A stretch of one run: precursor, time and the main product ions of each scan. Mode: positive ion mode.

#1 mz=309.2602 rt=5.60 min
79.0528:139 81.0685:140 91.0533:543 93.0696:509 94.0743:80 95.0853:999 105.0697:308 107.0857:473 109.1003:376 119.0851:221 121.0996:270 133.1010:120 135.1167:97 147.1163:143

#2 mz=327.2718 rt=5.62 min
79.0540:97 81.0678:187 91.0535:387 93.0693:499 95.0846:999 105.0704:340 107.0855:401 109.1005:340 119.0854:119 121.1007:294 133.1003:161 135.1172:152 149.1345:100 267.1630:272

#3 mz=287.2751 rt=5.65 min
81.0699:210 93.0692:396 95.0863:530 104.1042:190 109.0996:689 121.1018:436 124.9998:179 135.1167:387 149.0147:163 172.9530:241 184.0735:999 190.9608:286 216.9787:429 228.9802:145

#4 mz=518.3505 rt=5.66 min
86.0964:39 104.1065:363 105.1068:17 146.9822:260 184.0738:56 216.9772:31 239.2354:14 313.2744:293 314.2780:51 415.2195:26 459.2495:999 460.2529:222 461.2559:32 478.3227:16

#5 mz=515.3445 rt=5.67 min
104.1071:395 137.0459:112 146.9826:266 163.0179:39 184.0725:120 216.9825:45 240.1033:52 313.2749:262 437.2118:40 449.1976:64 459.2498:999 460.2482:70 478.3373:61 513.3033:35

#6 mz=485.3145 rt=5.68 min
95.0846:19 98.9839:113 109.1007:24 123.1144:15 155.0102:146 173.0229:53 229.0490:13 239.2359:37 247.0576:14 257.2458:20 313.2741:999 314.2771:178 315.2791:13

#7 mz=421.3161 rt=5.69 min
119.0875:211 128.0717:688 146.0813:737 148.1131:248 149.0920:225 151.0810:248 165.0911:999 166.0930:414 175.1078:225 317.2525:215 330.2743:287 401.3338:264 403.3698:602 419.2755:946

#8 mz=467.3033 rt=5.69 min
149.0963:879 150.1009:80 155.0101:239 174.1030:64 175.1114:200 176.1139:70 187.1425:82 189.1281:999 190.1318:192 203.1451:212 313.2768:162 314.2822:52 411.3669:52 412.3720:58

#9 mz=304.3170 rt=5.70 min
91.0541:557 92.0540:32 119.0885:43 131.0830:31 133.0958:52 172.9575:50 189.1591:33 190.9628:176 192.9581:33 212.2368:999 213.2428:100 228.9786:39 246.9907:100 302.3083:33

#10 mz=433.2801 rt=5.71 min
116.0329:398 133.1008:315 137.0582:409 145.0592:346 149.0962:646 149.1363:417 289.2101:343 323.2697:372 331.2200:657 337.2742:999 341.2788:338 355.2265:860 373.2429:823 431.2440:336

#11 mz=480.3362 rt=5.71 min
109.1006:136 135.1170:136 137.0954:88 147.0906:91 149.1267:92 159.0819:99 165.0906:810 166.0928:111 205.1253:134 247.2395:130 265.2538:115 339.2885:999 340.2954:277 419.2758:90

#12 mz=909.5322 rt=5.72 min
105.1101:406 313.2756:451 323.2605:492 371.2726:492 393.2680:401 433.2569:553 487.3673:492 497.3460:477 507.2757:492 621.2482:532 631.2559:436 681.3217:999 747.4344:831 907.4644:619

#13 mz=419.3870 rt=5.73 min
84.0807:122 86.0962:190 108.0456:141 122.0606:179 131.0869:115 136.0767:142 150.0927:121 300.2695:133 328.2681:263 384.3285:999 385.3322:392 386.3287:109 401.3493:685 402.3493:170

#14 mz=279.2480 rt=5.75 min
81.0695:508 91.0557:256 93.0703:638 95.0844:999 96.0868:185 105.0698:313 107.0861:364 109.1010:565 119.0854:190 121.1016:178 131.0852:446 135.1169:174 145.1019:250 149.1323:321

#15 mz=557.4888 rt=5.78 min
119.0861:999 133.1008:625 145.1021:553 161.1329:828 173.1307:653 175.1503:480 187.1527:525 231.2107:561 233.1573:721 303.2291:636 317.2428:720 401.3364:517 521.4324:761 539.4430:787

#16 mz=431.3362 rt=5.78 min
106.0486:476 116.0331:285 121.1025:187 145.0605:999 149.1297:128 184.0749:257 233.2278:335 240.1029:147 251.2383:172 280.2651:604 295.1526:211 331.2251:355 339.2199:222 355.2235:245

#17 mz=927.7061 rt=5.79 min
184.0736:30 317.1837:102 335.1902:902 336.1939:168 353.2000:999 354.2029:181 371.2099:138 372.2093:49 595.4053:265 596.4089:95 597.4153:36 613.4144:160 614.4229:46 631.4270:65

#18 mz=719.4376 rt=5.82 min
97.0284:56 193.1275:39 251.1282:80 285.0999:41 307.1553:37 307.2284:94 343.2305:75 469.2066:459 469.2783:49 470.2060:133 491.2619:999 492.2662:236 493.2732:48 717.4024:38

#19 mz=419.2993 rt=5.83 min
93.0657:132 133.1021:149 196.0638:157 273.2212:132 317.1830:218 317.2434:470 335.1903:999 339.2192:207 353.2020:313 359.2587:293 384.3234:189 386.3381:187 401.3570:169 417.2648:795

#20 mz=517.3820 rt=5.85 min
95.0856:186 121.0997:256 133.1021:321 161.1335:301 163.1491:238 175.1459:190 245.2271:999 263.2386:725 264.2447:225 337.2734:504 338.2805:260 497.3241:208 500.4285:240 515.3332:380

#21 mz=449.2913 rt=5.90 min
95.0849:104 105.0695:79 109.1005:77 112.9988:336 119.0845:65 121.0998:38 133.1024:69 147.1169:48 169.0251:203 175.1493:37 187.0377:61 263.2337:61 337.2744:999 338.2775:207

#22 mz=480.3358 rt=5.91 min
98.9829:26 109.1014:39 121.1028:32 135.1177:27 155.0108:46 165.0919:200 166.0945:25 205.1222:29 265.2548:49 308.2954:179 309.2977:45 339.2901:999 340.2918:237 341.2946:28

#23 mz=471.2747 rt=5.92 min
95.0826:35 98.9830:114 134.0601:90 134.9811:127 155.0095:178 160.0394:123 178.0502:348 179.0528:30 196.0616:999 197.0614:76 337.2750:216 338.2804:31 372.2522:60 454.2964:41

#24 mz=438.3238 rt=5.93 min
84.0783:27 98.9836:35 142.0286:34 155.0117:53 170.9776:26 266.2846:999 267.2875:204 268.2914:59 284.2976:197 285.2949:48 335.1854:20 364.2694:84 365.2569:24 420.2945:25

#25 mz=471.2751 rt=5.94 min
95.0856:41 98.9848:256 104.0521:48 132.0450:58 134.0606:50 134.9820:202 155.0101:599 160.0393:56 178.0502:389 179.0535:90 196.0605:999 197.0617:130 337.2755:307 372.2595:54

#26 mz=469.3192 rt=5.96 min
98.9837:342 109.1001:31 134.9796:72 149.0952:29 155.0098:999 156.0154:40 189.1301:45 190.1289:34 196.0625:76 229.0492:34 327.2914:40 337.2742:107 449.2795:26 467.2794:23

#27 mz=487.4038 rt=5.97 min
150.9493:207 155.0072:186 176.9919:158 184.0728:183 186.9671:223 190.9637:150 204.9820:999 222.9888:155 242.9959:271 337.2032:545 338.2118:170 473.2023:341 474.2014:217 485.3583:185

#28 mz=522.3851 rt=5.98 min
86.0963:20 104.1066:144 124.9996:50 184.0737:999 185.0770:53 258.1117:24 339.2910:34 504.3458:38

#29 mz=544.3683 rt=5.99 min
104.1068:281 146.9821:193 184.0719:27 216.9775:15 339.2208:14 339.2912:155 340.2962:42 441.2385:31 475.2159:15 485.2664:999 486.2671:220 487.2722:55 504.3465:37 505.3499:23

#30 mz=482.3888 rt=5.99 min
86.0972:77 104.1072:710 105.1136:55 124.9997:213 144.0817:30 165.0915:73 166.0604:21 166.0965:27 181.0243:19 184.0746:999 185.0752:42 240.1017:20 339.2899:21 348.2858:21

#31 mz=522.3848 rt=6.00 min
86.0961:21 104.1065:162 124.9996:53 184.0736:999 185.0767:52 258.1109:23 339.2894:36 504.3448:38

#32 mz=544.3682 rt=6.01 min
86.0961:35 104.1066:303 105.1096:16 146.9817:205 184.0722:23 240.1020:15 339.2904:188 340.2940:39 441.2444:24 475.2140:16 485.2644:999 486.2690:240 487.2686:36 504.3475:19

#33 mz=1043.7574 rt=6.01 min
104.1065:126 184.0735:236 185.0771:12 504.3439:58 505.3496:14 522.3560:999 523.3587:281 524.3619:49 536.3738:12

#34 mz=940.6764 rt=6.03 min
104.1060:386 146.9841:20 184.0743:108 339.2900:52 485.2655:664 486.2686:112 487.2703:44 504.3409:11 522.3541:248 523.3663:41 544.3380:999 545.2352:11 545.3400:267 546.3425:58

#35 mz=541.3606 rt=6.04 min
104.1071:567 144.0804:485 146.9805:279 184.0752:93 216.9794:78 236.2391:94 240.0977:68 339.2860:256 379.3124:130 380.3135:72 485.2657:999 486.2759:70 504.3398:121 539.3199:137

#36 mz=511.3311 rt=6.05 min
95.0863:36 98.9838:94 107.0844:26 109.1030:39 135.1179:40 155.0110:149 173.0218:66 184.0716:55 247.0623:25 247.2415:55 265.2531:37 339.2899:999 340.2939:254 341.2953:36

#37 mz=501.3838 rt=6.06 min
144.0739:349 184.0809:308 185.0783:278 187.0107:288 202.1071:278 204.9769:660 223.1627:285 242.9908:275 335.1765:352 340.3003:533 347.2566:285 433.1962:275 443.2351:288 499.3788:999

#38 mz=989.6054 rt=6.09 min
104.1032:42 184.0728:47 308.1313:73 335.2563:97 419.2769:463 420.2810:89 421.2843:37 445.3372:35 522.3613:114 523.3649:42 539.3254:45 593.2621:999 594.2672:334 595.2723:65

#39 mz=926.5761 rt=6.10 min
143.1200:134 171.1086:151 203.1434:163 274.0861:301 343.1474:395 371.1382:820 372.1414:167 456.2253:239 484.2211:999 485.2197:201 597.3041:539 668.3419:459 669.3549:155 739.3794:180

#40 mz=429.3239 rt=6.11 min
145.1006:186 165.1285:160 181.1228:235 185.1322:198 191.1423:181 229.1593:409 267.1747:387 285.1848:242 295.2051:187 297.2207:166 315.2321:272 393.2793:433 411.2909:999 412.2922:235

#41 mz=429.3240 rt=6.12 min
145.1009:207 165.1289:215 173.0957:172 181.1225:206 185.1336:256 199.1490:150 229.1591:283 267.1765:382 285.1837:262 297.2214:177 315.2331:272 393.2802:372 411.2900:999 412.2938:247

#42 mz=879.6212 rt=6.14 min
298.2250:48 315.2405:70 337.2722:38 411.2932:31 429.2994:184 430.3019:116 437.1907:55 451.2827:999 452.2864:221 453.2976:49 469.2939:485 470.2990:144 471.3014:37 492.3078:77

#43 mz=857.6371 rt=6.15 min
147.1143:64 185.1291:69 297.2237:137 315.2310:210 316.2424:70 411.2458:73 411.2873:217 414.2620:60 419.2781:89 429.2986:999 430.2656:59 430.2994:239 501.3602:63 696.4499:63

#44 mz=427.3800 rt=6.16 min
107.0837:430 109.1008:270 111.0804:400 147.1180:364 161.1323:320 185.1320:281 189.1286:277 199.1485:252 229.1619:295 267.1759:500 285.1849:301 315.2347:340 393.2785:568 411.2886:999

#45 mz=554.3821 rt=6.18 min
97.1003:76 116.0566:67 126.0216:136 151.0761:999 177.0943:66 189.1296:112 191.1064:299 192.1098:60 205.1236:108 291.2708:70 412.3265:89 428.3372:63 429.3366:83 513.2885:66

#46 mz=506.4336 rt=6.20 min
86.0967:62 104.1064:999 132.1027:294 147.1184:33 150.0992:36 173.0221:29 189.0948:31 193.0333:29 241.1553:33 385.2130:29 503.3617:34

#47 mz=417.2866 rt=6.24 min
119.0874:941 121.0992:563 137.0584:741 165.0879:530 191.1105:672 255.2123:505 313.2088:781 315.2263:454 317.2482:472 337.2071:999 338.2126:814 358.2453:654 359.2567:523 415.2507:814

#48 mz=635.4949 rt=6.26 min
261.1009:136 317.2128:146 321.2462:55 335.1596:48 337.2060:525 338.2036:100 339.1954:194 351.1850:55 352.1852:53 355.2163:999 356.2216:167 369.1927:78 370.1932:54 378.2261:51

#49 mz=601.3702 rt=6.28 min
95.0831:16 98.9854:48 109.1004:32 123.1189:17 127.0389:16 155.0114:185 173.0185:26 261.0372:31 267.2671:17 317.2082:30 335.0761:44 341.3048:999 342.3096:215 343.3103:34

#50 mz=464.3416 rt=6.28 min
98.9846:58 155.0144:67 156.9705:68 157.1006:51 170.1221:46 189.1258:111 292.2454:57 292.3012:999 293.3062:80 310.3081:216 311.3133:89 363.2216:63 369.1914:76 390.2839:66

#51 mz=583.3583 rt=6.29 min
95.0876:73 98.9857:83 154.9823:73 155.0102:999 156.0245:76 184.0752:95 267.2649:81 285.1381:54 317.0607:109 331.9688:59 341.3097:260 558.0165:165 565.3319:86 581.2690:58

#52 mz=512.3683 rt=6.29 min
104.1043:139 109.0983:98 125.0002:143 136.0384:381 149.1314:76 154.0480:91 163.1518:82 177.1239:89 184.0734:999 185.0759:119 187.1460:89 323.2740:88 341.2822:189 494.3233:211

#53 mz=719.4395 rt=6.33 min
185.0406:74 223.0943:100 259.0858:74 259.2111:119 281.1716:86 335.2646:138 405.2578:73 441.1731:999 442.1793:256 469.2066:83 491.2617:316 519.2989:507 520.2947:187 717.3885:561

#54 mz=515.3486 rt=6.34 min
135.1153:455 136.0390:712 144.0824:999 149.1324:611 154.0481:445 177.1264:986 236.0945:666 341.2854:708 342.2901:438 355.3124:423 494.3260:665 495.3284:466 512.3357:719 513.3419:658

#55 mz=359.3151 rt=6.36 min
95.0852:346 107.0859:472 109.1002:383 121.1015:482 123.1176:212 133.1007:237 135.1167:999 147.1164:269 149.1321:745 161.1318:236 163.1484:356 187.1493:220 195.1373:227 203.1829:234

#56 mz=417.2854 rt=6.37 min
137.0580:210 161.1315:84 163.0742:75 177.0889:132 253.1962:81 255.2145:56 315.2294:999 316.2341:174 339.2281:337 357.2412:223 358.2429:78 359.2491:55 370.3095:224 371.3141:76

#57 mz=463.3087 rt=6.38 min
93.0693:48 95.0851:96 98.9839:158 109.1014:71 123.1165:53 127.0156:115 135.1172:49 155.0105:161 175.1473:47 183.0397:139 201.0545:50 263.2356:58 337.2734:999 338.2770:182

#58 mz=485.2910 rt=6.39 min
95.0832:76 105.0694:64 109.0988:78 121.0985:62 135.1165:78 147.1183:42 148.9976:999 161.1350:59 177.1629:53 223.0342:72 293.1812:109 337.2743:554 338.2740:66 359.3215:37

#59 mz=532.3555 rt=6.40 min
135.1177:78 136.0390:51 166.0492:52 216.1369:43 219.2105:33 242.1171:105 244.1311:27 256.1748:24 260.1289:100 326.2438:42 354.2419:302 355.2484:73 372.2534:999 373.2578:287

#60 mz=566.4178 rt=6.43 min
151.0752:41 165.0912:999 166.0939:119 177.0912:17 179.1088:25 191.1062:40 203.1065:24 205.1220:47 206.1230:16 219.1411:13 358.2904:18 371.2893:18 427.3564:114 428.3622:48

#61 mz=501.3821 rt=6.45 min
133.1043:211 215.1849:200 218.9958:999 257.0095:264 337.2096:364 337.2739:346 415.1815:213 433.1955:408 451.2066:271 454.3866:289 473.1992:348 498.3188:209 498.3625:293 499.3441:753

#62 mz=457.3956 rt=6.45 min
119.0861:350 161.1356:271 165.0908:999 175.1126:273 175.1496:286 189.1649:286 203.1809:361 229.1573:246 235.1689:327 250.0712:356 321.2766:410 337.2029:303 439.3616:559 441.3582:269

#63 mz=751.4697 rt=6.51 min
148.9990:284 184.0723:282 337.1913:269 357.2421:476 395.2800:312 417.2619:455 473.1964:984 474.2089:317 519.2935:999

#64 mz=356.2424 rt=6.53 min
103.0564:95 109.0947:64 131.0498:250 133.0672:75 135.0433:999 136.0457:78 145.0610:60 161.0588:200 171.0805:56 173.0624:83 185.0585:75 185.0927:57 187.0777:78 189.0885:55

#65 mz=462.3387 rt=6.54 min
98.9817:323 155.0100:645 183.0420:631 198.1272:679 210.1254:266 211.1344:373 266.1888:592 270.1241:422 279.1998:288 334.2531:263 337.2739:999 338.1859:877 339.1892:230 406.2505:401

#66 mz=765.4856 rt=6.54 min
311.2610:292 381.2115:272 391.2135:246 417.2650:635 437.1955:684 471.3387:258 491.1816:406 491.2677:999 492.2535:326 505.3924:467 506.3913:315 663.3723:249 763.4086:418 763.4418:458

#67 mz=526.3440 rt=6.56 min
88.0361:32 98.9851:69 109.1008:49 147.0934:33 155.0108:174 156.0821:29 173.0198:133 267.2666:44 268.2708:28 285.2784:34 341.3038:999 342.3084:311 354.3009:171 421.2685:38

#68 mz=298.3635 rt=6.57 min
81.0702:118 107.0879:97 109.0502:205 110.1054:109 121.0988:131 135.1181:103 145.1003:197 158.1921:937 159.1922:233 186.2217:999 187.2241:163

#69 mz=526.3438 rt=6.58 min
88.0373:34 98.9834:111 106.0483:35 147.0913:24 155.0108:139 173.0209:99 267.2670:26 308.2954:23 341.3062:999 342.3087:242 343.3105:30 354.2993:136 355.3036:26 421.2726:32

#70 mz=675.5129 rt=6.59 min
153.1261:87 227.1291:72 307.2293:135 345.2097:123 347.2562:210 348.2666:93 349.1897:107 349.2377:999 350.2447:288 361.2323:341 363.2190:208 425.1828:91 491.2620:212 565.2474:79

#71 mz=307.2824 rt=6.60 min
95.0848:155 105.0677:49 109.1005:216 119.0866:74 121.1010:149 123.1150:97 133.1001:59 135.1161:79 137.1329:50 149.0957:999 149.1357:52 150.0991:107 161.1348:67 215.1823:72

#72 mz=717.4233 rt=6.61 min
149.0947:104 249.1080:135 307.2271:188 361.1692:389 375.2470:183 379.1924:146 467.1875:384 468.1793:136 469.1894:120 491.2630:999 492.2647:222 657.3027:100 685.2784:99 715.4044:105

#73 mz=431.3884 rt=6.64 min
136.1121:383 151.0720:281 161.1325:319 192.1039:382 255.2115:447 273.2225:646 302.2822:302 304.3026:324 368.3303:321 370.3466:999 371.3502:326 387.3770:309 414.3394:883 415.3340:320

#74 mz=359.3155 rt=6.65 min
93.0680:232 95.0848:434 107.0848:612 109.1009:643 119.0850:223 121.1005:764 133.1006:347 135.1164:999 147.1178:275 149.1325:753 161.1319:251 163.1476:419 189.1646:307 195.1378:276

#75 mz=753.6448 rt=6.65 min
135.1168:72 149.1327:105 163.1483:87 177.1640:69 181.1224:54 195.1383:128 209.1541:76 223.1696:48 249.1859:95 263.2021:88 323.2733:110 341.2839:164 359.2949:999 360.2980:265

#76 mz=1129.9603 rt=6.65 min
149.1324:29 177.1640:27 195.1379:35 209.1536:30 223.1692:29 245.2268:27 249.1852:31 263.2012:30 323.2730:48 341.2840:146 342.2873:37 359.2943:999 360.2979:238 361.3018:29

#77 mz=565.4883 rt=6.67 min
121.1011:145 135.1170:289 149.1322:374 163.1479:279 177.1650:160 195.1390:278 209.1509:136 235.1711:149 249.1834:199 263.2027:185 323.2755:235 341.2871:188 359.2962:999 360.2962:252

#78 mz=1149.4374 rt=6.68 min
149.1309:56 263.2071:54 341.2804:62 351.2449:52 359.2524:60 359.2967:625 360.2983:219 399.2859:999 400.2907:126 401.2938:49 433.2652:45 755.5167:124 756.5312:143 773.5382:89

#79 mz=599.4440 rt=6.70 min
121.1004:147 151.0766:111 157.0992:149 165.0918:708 183.1172:115 185.1365:108 191.1058:162 197.1310:121 203.1428:315 209.1334:155 221.1545:999 222.1563:173 247.1702:283 287.2004:187

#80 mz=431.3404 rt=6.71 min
107.0854:270 133.1019:367 147.1172:315 173.1325:500 185.1316:268 187.1471:584 281.2255:341 299.2375:999 300.2386:281 384.3247:455 395.2948:753 401.3531:381 413.3077:679 429.3208:343

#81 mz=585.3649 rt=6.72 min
95.0865:117 97.0917:49 109.1001:153 111.1139:61 137.1301:49 151.1471:47 165.1626:45 249.2645:52 267.2704:387 268.2757:113 285.2773:186 341.3050:999 342.3083:218 558.0079:93

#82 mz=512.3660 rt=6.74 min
135.1163:301 136.0390:199 149.1328:321 154.0502:234 163.1478:183 177.1274:362 189.1641:167 191.1431:204 218.0822:186 236.0925:507 323.2737:456 341.2839:598 494.3271:999 495.3299:332

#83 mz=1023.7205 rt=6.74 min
236.0922:17 318.1711:15 323.2723:69 324.2794:19 330.1646:13 341.2856:171 342.2885:50 343.2916:16 494.3267:999 495.3313:332 496.3364:52 512.3372:552 513.3411:189 514.3462:34

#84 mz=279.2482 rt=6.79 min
81.0699:436 91.0539:388 93.0698:452 95.0846:816 105.0698:845 107.0828:227 109.1016:604 119.0871:274 121.0979:296 135.1153:360 145.1009:187 147.1158:999 161.1338:190 173.1328:309

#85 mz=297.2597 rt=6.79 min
91.0548:172 93.0706:281 95.0855:363 105.0698:527 107.0847:165 109.1010:184 119.0841:332 131.0860:224 145.1039:250 147.1171:999 163.1136:215 163.1473:163 165.1298:211 181.1596:200

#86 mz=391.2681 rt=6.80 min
109.1023:420 119.0834:423 169.0349:378 170.9934:503 189.0019:566 225.0384:891 248.0506:378 255.0659:614 285.0799:531 317.1295:402 331.2271:999 351.1680:580 353.2000:566 389.2775:375

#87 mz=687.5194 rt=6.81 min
189.0051:13 269.0686:15 319.2251:471 320.2285:89 321.2328:10 331.2247:51 332.2291:21 353.1622:20 353.2021:21 391.1624:14 391.2457:999 392.2487:214 393.2530:34

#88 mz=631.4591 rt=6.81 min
253.1093:102 269.1046:60 271.1230:95 287.1183:47 319.2245:177 320.2303:52 323.1888:42 335.1905:265 336.1938:43 337.2026:37 353.2007:999 354.2046:186 371.2103:226 372.2137:48

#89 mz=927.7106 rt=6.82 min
231.0648:80 257.0793:62 271.1212:82 297.0745:231 353.2004:999 354.2010:146 371.2057:129 376.2106:96 533.3270:199 534.3253:75 631.3524:91 631.4214:761 632.4266:266 633.4277:68

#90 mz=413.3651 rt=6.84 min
107.0844:79 109.1012:59 119.0873:101 123.0789:93 147.1168:68 149.1316:57 151.0758:999 165.0897:86 177.0884:195 181.0544:59 185.1308:89 191.1057:280 205.1252:129 217.1245:56

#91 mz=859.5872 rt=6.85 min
137.0582:847 149.1345:900 161.1313:755 162.9050:602 317.2044:686 345.1820:847 357.2410:816 365.2007:602 448.2446:908 470.3435:869 549.2625:999 557.2799:663 560.1563:702 676.9091:625

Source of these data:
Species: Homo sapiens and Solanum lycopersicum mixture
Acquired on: maXis
Material: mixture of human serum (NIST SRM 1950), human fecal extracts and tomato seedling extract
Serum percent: 0
Extract: 70/30 methanol/water, SPE Oasis HLB
Data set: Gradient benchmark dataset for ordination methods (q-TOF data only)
